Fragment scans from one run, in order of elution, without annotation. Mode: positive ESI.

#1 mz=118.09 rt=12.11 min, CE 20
data <- data.frame(mz = c(118.09),
  i = c(100))

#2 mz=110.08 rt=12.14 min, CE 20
data <- data.frame(mz = c(81.05, 82.06, 83.06, 110.08),
  i = c(35, 70, 100, 54))

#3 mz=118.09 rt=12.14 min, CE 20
data <- data.frame(mz = c(118.09),
  i = c(100))

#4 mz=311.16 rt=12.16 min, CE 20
data <- data.frame(mz = c(110.08, 156.08, 157.09, 311.21),
  i = c(44, 100, 10, 10))

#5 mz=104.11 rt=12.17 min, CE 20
data <- data.frame(mz = c(104.11),
  i = c(100))

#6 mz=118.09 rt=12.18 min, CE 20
data <- data.frame(mz = c(118.09),
  i = c(100))

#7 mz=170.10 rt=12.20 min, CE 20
data <- data.frame(mz = c(95.06, 96.07, 109.08, 124.09, 170.10),
  i = c(29, 74, 46, 100, 53))

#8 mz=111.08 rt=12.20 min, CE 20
data <- data.frame(mz = c(82.06, 83.06, 111.06),
  i = c(94, 100, 52))

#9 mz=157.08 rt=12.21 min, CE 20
data <- data.frame(mz = c(82.06, 83.06, 93.05, 95.06, 110.08, 111.08),
  i = c(8, 20, 11, 9, 100, 6))

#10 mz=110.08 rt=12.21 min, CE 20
data <- data.frame(mz = c(81.05, 82.06, 83.06, 110.08),
  i = c(67, 100, 92, 60))

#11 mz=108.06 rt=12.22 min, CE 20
data <- data.frame(mz = c(81.05, 82.06, 83.06),
  i = c(100, 58, 99))

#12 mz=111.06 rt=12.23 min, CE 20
data <- data.frame(mz = c(82.06, 83.06, 93.05, 111.06),
  i = c(100, 69, 26, 48))

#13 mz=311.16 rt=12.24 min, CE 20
data <- data.frame(mz = c(110.08, 156.08, 157.08, 311.21),
  i = c(56, 100, 11, 12))

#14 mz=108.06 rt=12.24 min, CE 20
data <- data.frame(mz = c(81.05, 82.06, 83.06, 93.05),
  i = c(100, 66, 84, 42))

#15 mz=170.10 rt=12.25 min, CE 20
data <- data.frame(mz = c(95.06, 96.07, 109.08, 124.09, 170.10),
  i = c(23, 100, 22, 88, 36))

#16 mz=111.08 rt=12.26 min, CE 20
data <- data.frame(mz = c(82.06, 83.06, 111.06),
  i = c(86, 68, 100))

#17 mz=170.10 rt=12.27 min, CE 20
data <- data.frame(mz = c(96.07, 109.08, 124.09, 170.10),
  i = c(100, 33, 55, 30))

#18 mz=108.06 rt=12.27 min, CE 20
data <- data.frame(mz = c(81.05, 82.06, 83.06, 93.05),
  i = c(92, 82, 100, 36))

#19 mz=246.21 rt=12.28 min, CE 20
data <- data.frame(mz = c(70.07, 88.08, 106.09, 246.21),
  i = c(35, 29, 23, 100))

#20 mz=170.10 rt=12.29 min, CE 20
data <- data.frame(mz = c(95.06, 96.07, 109.08, 124.09, 170.10),
  i = c(20, 100, 23, 33, 46))

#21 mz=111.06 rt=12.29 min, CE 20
data <- data.frame(mz = c(81.05, 82.06, 83.06, 93.05, 111.06),
  i = c(27, 100, 82, 31, 56))

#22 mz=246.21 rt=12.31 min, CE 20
data <- data.frame(mz = c(88.08, 246.21),
  i = c(18, 100))

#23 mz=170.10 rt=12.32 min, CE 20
data <- data.frame(mz = c(96.07, 109.08, 124.09, 170.10),
  i = c(100, 31, 65, 44))

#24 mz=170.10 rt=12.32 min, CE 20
data <- data.frame(mz = c(95.06, 96.07, 97.08, 109.08, 124.09, 170.10),
  i = c(29, 100, 30, 30, 53, 35))

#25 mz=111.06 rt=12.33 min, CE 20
data <- data.frame(mz = c(81.05, 82.06, 83.06, 111.06),
  i = c(39, 100, 68, 67))

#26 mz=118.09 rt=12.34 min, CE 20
data <- data.frame(mz = c(118.09),
  i = c(100))

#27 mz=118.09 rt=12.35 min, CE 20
data <- data.frame(mz = c(118.09),
  i = c(100))

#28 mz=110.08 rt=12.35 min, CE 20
data <- data.frame(mz = c(82.06, 83.06, 110.08),
  i = c(70, 100, 45))

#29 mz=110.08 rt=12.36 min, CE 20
data <- data.frame(mz = c(81.05, 82.06, 83.06, 110.08),
  i = c(34, 100, 78, 54))

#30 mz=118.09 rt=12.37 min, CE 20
data <- data.frame(mz = c(118.09),
  i = c(100))

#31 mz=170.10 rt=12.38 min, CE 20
data <- data.frame(mz = c(96.07, 97.08, 109.08, 124.09, 170.10),
  i = c(100, 28, 44, 57, 79))

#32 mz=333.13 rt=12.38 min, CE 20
data <- data.frame(mz = c(178.06),
  i = c(100))

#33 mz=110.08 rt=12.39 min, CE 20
data <- data.frame(mz = c(81.05, 82.06, 83.06, 93.05, 110.08),
  i = c(66, 82, 100, 32, 43))

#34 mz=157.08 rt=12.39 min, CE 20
data <- data.frame(mz = c(81.05, 82.06, 83.06, 93.05, 95.06, 110.08, 111.08),
  i = c(4, 8, 23, 14, 9, 100, 6))

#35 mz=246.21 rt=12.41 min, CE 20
data <- data.frame(mz = c(88.08, 228.20, 246.21),
  i = c(21, 21, 100))

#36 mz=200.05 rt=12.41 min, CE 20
data <- data.frame(mz = c(98.98),
  i = c(100))

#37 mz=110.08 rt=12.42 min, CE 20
data <- data.frame(mz = c(81.05, 82.06, 83.06, 93.05, 110.08),
  i = c(41, 100, 65, 30, 38))

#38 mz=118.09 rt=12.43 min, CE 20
data <- data.frame(mz = c(118.09),
  i = c(100))

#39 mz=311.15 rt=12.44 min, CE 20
data <- data.frame(mz = c(110.08, 156.08, 157.09),
  i = c(41, 100, 9))

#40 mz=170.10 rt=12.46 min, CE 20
data <- data.frame(mz = c(95.06, 96.07, 97.08, 109.08, 124.09, 126.11, 170.10),
  i = c(29, 100, 34, 47, 59, 26, 59))

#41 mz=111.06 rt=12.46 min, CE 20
data <- data.frame(mz = c(81.05, 82.06, 83.06, 111.06),
  i = c(38, 100, 86, 68))

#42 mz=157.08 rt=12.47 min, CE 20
data <- data.frame(mz = c(82.06, 83.06, 93.05, 95.06, 110.08, 111.08),
  i = c(8, 20, 11, 8, 100, 6))

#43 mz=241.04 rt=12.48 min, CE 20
data <- data.frame(mz = c(74.03, 120.02),
  i = c(88, 100))

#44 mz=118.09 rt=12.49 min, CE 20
data <- data.frame(mz = c(118.09),
  i = c(100))

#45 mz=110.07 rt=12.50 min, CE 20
data <- data.frame(mz = c(81.05, 82.06, 83.06, 110.08),
  i = c(42, 100, 53, 41))

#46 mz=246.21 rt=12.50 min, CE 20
data <- data.frame(mz = c(228.20, 246.21),
  i = c(19, 100))

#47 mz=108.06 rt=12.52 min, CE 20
data <- data.frame(mz = c(81.05, 82.06, 83.06),
  i = c(92, 60, 100))

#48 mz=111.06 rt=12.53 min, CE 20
data <- data.frame(mz = c(81.05, 82.06, 83.06, 111.06),
  i = c(36, 100, 88, 61))

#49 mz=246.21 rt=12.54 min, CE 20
data <- data.frame(mz = c(228.20, 246.21),
  i = c(20, 100))

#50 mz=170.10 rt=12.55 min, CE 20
data <- data.frame(mz = c(83.06, 95.06, 96.07, 97.08, 109.08, 126.11, 170.10),
  i = c(27, 39, 100, 33, 28, 27, 57))

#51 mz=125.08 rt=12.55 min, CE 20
data <- data.frame(mz = c(81.05),
  i = c(100))

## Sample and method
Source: Homo sapiens
Acquired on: Bruker Impact II QqTOF
Study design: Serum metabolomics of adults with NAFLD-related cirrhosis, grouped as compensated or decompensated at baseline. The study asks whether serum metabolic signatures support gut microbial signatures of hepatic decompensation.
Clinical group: compensated NAFLD-related cirrhosis
Method: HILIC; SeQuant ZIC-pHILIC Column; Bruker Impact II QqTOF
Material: serum
Sample: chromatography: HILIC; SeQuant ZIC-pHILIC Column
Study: Cirrhosis-related metabolomics study
